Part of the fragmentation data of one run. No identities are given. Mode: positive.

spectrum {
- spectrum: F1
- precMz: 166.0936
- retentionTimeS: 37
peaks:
77.0396 / 98
79.0553 / 35
91.0523 / 101
92.0568 / 23
93.0711 / 43
94.0659 / 31
95.0488 / 101
102.0469 / 24
103.0550 / 999
104.0585 / 67
105.0441 / 107
119.0729 / 48
120.0827 / 719
121.0860 / 66
}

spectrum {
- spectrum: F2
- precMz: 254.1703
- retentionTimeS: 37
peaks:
122.0952 / 95
125.0745 / 61
166.1254 / 83
167.1195 / 158
194.1201 / 41
195.0166 / 29
195.1148 / 999
196.1156 / 142
197.1194 / 92
199.1110 / 63
212.1056 / 59
}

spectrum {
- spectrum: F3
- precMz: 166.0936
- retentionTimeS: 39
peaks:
77.0387 / 193
79.0512 / 53
91.0548 / 204
93.0694 / 68
95.0472 / 316
102.0484 / 69
103.0543 / 999
104.0585 / 80
105.0456 / 163
117.0565 / 55
119.0759 / 57
120.0816 / 862
121.0863 / 87
146.0110 / 42
}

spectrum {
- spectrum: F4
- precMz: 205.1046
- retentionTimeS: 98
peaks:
91.0530 / 145
115.0533 / 883
117.0608 / 298
118.0661 / 820
130.0640 / 438
131.0795 / 105
132.0795 / 248
142.0697 / 190
143.0731 / 685
144.0799 / 388
146.0608 / 999
147.0604 / 248
170.0619 / 569
188.0730 / 395
}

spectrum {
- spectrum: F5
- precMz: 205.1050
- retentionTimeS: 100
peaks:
115.0556 / 164
116.0567 / 112
117.0570 / 145
118.0657 / 999
130.0655 / 143
132.0804 / 253
142.0638 / 337
143.0741 / 629
144.0813 / 255
145.0884 / 169
146.0626 / 644
147.0645 / 130
170.0614 / 244
188.0674 / 149
}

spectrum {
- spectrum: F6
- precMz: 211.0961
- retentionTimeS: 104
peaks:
100.0877 / 102
110.0682 / 102
117.0566 / 74
132.0811 / 72
155.0658 / 83
163.0718 / 99
168.0697 / 999
169.0693 / 118
182.0833 / 94
183.0932 / 305
184.0958 / 116
196.0648 / 743
197.0622 / 160
198.0694 / 83
}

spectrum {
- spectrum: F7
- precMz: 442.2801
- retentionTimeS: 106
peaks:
86.0969 / 109
98.0514 / 41
133.0606 / 74
146.0529 / 44
147.0777 / 93
158.1127 / 51
185.0941 / 62
185.1635 / 111
211.1418 / 43
213.0909 / 115
215.1151 / 46
230.1142 / 999
231.1101 / 104
244.1321 / 167
}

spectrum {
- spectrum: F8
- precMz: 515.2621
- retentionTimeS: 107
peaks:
70.0652 / 113
141.0945 / 79
148.0633 / 93
155.0825 / 226
156.0860 / 113
169.0993 / 135
186.1268 / 283
205.0768 / 130
214.1127 / 79
229.0669 / 79
244.1414 / 103
302.1367 / 999
303.1459 / 298
391.7473 / 103
}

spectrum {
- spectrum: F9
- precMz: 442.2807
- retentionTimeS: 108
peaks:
70.0652 / 42
86.0950 / 91
116.0708 / 27
133.0587 / 88
147.0782 / 51
185.1653 / 111
197.1252 / 33
213.0901 / 240
214.0900 / 31
227.1008 / 21
230.1145 / 999
231.1162 / 142
233.0741 / 39
244.1309 / 162
}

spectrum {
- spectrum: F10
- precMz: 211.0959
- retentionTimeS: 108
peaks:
90.0486 / 29
94.0599 / 28
110.0682 / 20
140.0504 / 20
141.0560 / 52
143.0592 / 24
167.0598 / 51
168.0703 / 999
169.0714 / 189
182.0869 / 55
183.0940 / 422
184.1005 / 43
196.0650 / 646
197.0694 / 55
}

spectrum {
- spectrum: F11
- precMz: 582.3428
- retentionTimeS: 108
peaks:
84.0760 / 80
129.1005 / 999
167.0833 / 72
169.1257 / 74
195.0778 / 123
212.1094 / 94
215.1409 / 769
216.1417 / 119
240.1299 / 295
241.1403 / 109
343.2375 / 121
351.1686 / 176
368.1974 / 98
465.2454 / 116
}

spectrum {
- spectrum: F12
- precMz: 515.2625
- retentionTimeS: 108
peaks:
84.0493 / 79
155.0832 / 136
169.0964 / 72
186.1255 / 283
187.1248 / 204
205.0866 / 158
215.1430 / 85
240.1170 / 72
244.1238 / 79
270.1056 / 79
302.1347 / 999
303.1312 / 169
311.1566 / 116
336.1224 / 83
}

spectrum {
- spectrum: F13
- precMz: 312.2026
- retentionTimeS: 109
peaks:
70.0652 / 89
71.0664 / 116
72.0801 / 92
82.0916 / 84
116.0726 / 111
140.0731 / 95
153.0644 / 92
169.1257 / 119
176.0925 / 87
213.1250 / 999
214.1330 / 95
239.1107 / 92
240.9375 / 114
243.0991 / 89
}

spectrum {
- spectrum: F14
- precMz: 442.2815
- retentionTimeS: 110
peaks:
70.0650 / 93
72.0801 / 48
86.0958 / 181
130.0540 / 49
147.0773 / 77
173.1306 / 59
185.1680 / 201
213.0916 / 180
227.1048 / 58
230.1153 / 999
231.1184 / 98
232.1258 / 52
233.0694 / 86
244.1305 / 146
}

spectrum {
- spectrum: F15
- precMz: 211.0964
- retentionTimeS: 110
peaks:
129.0469 / 25
167.0656 / 52
168.0701 / 999
169.0719 / 138
181.0777 / 72
182.0837 / 75
183.0925 / 371
184.0997 / 73
196.0644 / 609
197.0692 / 136
}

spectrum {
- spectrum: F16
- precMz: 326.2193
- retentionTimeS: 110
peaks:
70.0619 / 116
86.0972 / 89
99.0639 / 66
116.0751 / 203
156.1155 / 56
166.0892 / 50
172.0588 / 56
183.1422 / 77
190.0347 / 73
211.1419 / 97
213.1268 / 999
214.1227 / 87
217.0922 / 55
281.0244 / 52
}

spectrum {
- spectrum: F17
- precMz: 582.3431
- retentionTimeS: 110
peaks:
84.0803 / 131
129.1037 / 600
195.0760 / 251
215.1391 / 999
240.1478 / 360
244.1644 / 127
252.1661 / 134
343.2340 / 378
351.1642 / 251
368.1973 / 332
369.1896 / 131
382.2059 / 184
465.2458 / 198
484.2459 / 184
}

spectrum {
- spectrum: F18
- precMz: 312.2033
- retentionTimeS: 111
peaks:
70.0642 / 135
72.0801 / 165
106.0534 / 121
116.0734 / 285
136.0739 / 77
152.0489 / 91
153.0645 / 88
169.1341 / 195
194.1424 / 96
213.1254 / 999
214.1239 / 209
215.1432 / 162
227.1129 / 104
299.1514 / 93
}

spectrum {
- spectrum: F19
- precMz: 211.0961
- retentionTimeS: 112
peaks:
70.0670 / 53
105.0449 / 26
142.0540 / 53
154.0676 / 29
168.0694 / 999
169.0728 / 150
171.0627 / 29
181.0791 / 63
182.0883 / 47
183.0917 / 428
184.0954 / 74
194.0863 / 41
196.0642 / 399
197.0723 / 79
}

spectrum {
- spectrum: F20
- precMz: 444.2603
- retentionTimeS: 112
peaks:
86.0949 / 115
130.0554 / 60
131.0577 / 44
147.0779 / 374
169.1363 / 127
173.1305 / 206
185.0948 / 55
185.1635 / 113
213.0900 / 141
227.1062 / 254
230.1156 / 529
231.1072 / 54
244.1312 / 999
245.1364 / 80
}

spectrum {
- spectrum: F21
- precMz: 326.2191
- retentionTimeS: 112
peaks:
70.0657 / 255
86.0951 / 159
87.0975 / 72
116.0693 / 121
148.0515 / 110
165.1050 / 76
183.1400 / 81
190.0311 / 85
191.1699 / 83
197.1289 / 83
213.1250 / 999
214.1228 / 159
247.0806 / 72
301.0948 / 81
}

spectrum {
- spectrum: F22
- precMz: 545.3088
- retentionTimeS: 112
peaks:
167.0784 / 81
181.1010 / 121
185.0941 / 73
195.0748 / 185
199.1085 / 135
213.0947 / 73
215.1393 / 999
216.1375 / 70
230.1144 / 786
266.1190 / 74
296.1309 / 100
298.1734 / 143
316.1857 / 261
331.1633 / 250
}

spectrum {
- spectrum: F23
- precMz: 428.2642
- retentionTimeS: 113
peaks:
70.0652 / 72
86.0951 / 80
101.0687 / 55
130.0511 / 128
147.0776 / 455
157.1387 / 108
180.1301 / 58
185.1201 / 57
213.0944 / 60
217.1179 / 258
227.1038 / 286
244.1292 / 999
245.1373 / 106
314.1682 / 94
}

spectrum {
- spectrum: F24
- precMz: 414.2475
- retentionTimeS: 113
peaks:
70.0634 / 146
86.1010 / 84
130.0527 / 86
143.1169 / 93
147.0787 / 338
148.0748 / 86
170.0495 / 93
213.1226 / 467
227.0972 / 180
244.1302 / 999
245.1308 / 158
254.1131 / 120
290.1690 / 81
312.1886 / 91
}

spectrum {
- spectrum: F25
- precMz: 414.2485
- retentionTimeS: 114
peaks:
70.0651 / 75
72.0801 / 67
86.0958 / 45
116.0685 / 61
127.0824 / 39
130.0514 / 136
143.1181 / 85
147.0791 / 426
148.0799 / 50
213.1277 / 299
214.1194 / 59
227.1010 / 134
244.1316 / 999
245.1339 / 99
}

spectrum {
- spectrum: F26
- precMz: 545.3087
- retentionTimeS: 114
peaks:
119.0846 / 146
186.0927 / 112
195.0838 / 93
202.1167 / 110
213.0930 / 258
215.1399 / 999
216.1424 / 185
230.1147 / 909
231.1177 / 215
244.1368 / 168
285.1530 / 99
316.1886 / 398
331.1558 / 140
460.2576 / 82
}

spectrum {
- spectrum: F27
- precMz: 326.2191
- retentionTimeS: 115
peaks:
70.0652 / 194
86.0947 / 233
98.0956 / 69
135.1164 / 72
144.0691 / 76
155.0921 / 78
190.0347 / 69
192.0609 / 78
211.1419 / 76
213.1267 / 999
214.1232 / 366
232.0672 / 78
234.1009 / 80
308.1587 / 74
}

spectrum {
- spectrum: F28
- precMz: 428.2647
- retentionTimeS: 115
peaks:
130.0527 / 292
143.1220 / 132
147.0738 / 543
175.1234 / 156
181.0924 / 152
183.1195 / 208
197.1346 / 156
199.1081 / 156
217.1224 / 516
219.1190 / 128
227.1065 / 140
230.1196 / 160
244.1297 / 999
314.1695 / 491
}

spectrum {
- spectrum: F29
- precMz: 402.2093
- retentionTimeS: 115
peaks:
70.0652 / 85
72.0776 / 87
130.0477 / 106
156.0756 / 87
159.0775 / 999
169.0181 / 80
187.0698 / 505
188.0641 / 87
213.1006 / 82
229.1537 / 125
230.1583 / 134
234.0814 / 101
373.1795 / 103
374.1862 / 92
}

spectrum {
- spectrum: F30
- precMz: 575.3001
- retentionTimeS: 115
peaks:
199.1115 / 143
201.1355 / 146
216.1096 / 143
217.1339 / 580
226.1222 / 341
230.1117 / 160
234.1062 / 182
244.1214 / 264
245.1300 / 641
314.1429 / 239
331.1600 / 608
341.1775 / 385
428.2128 / 999
429.2220 / 198
}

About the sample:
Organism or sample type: Pseudomonas aeruginosa
MS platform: microTOF LC
Preparation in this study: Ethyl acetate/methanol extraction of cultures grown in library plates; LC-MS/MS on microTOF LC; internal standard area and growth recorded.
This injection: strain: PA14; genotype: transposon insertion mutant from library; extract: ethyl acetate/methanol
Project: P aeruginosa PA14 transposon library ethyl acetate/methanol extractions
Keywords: proteomics
Accession: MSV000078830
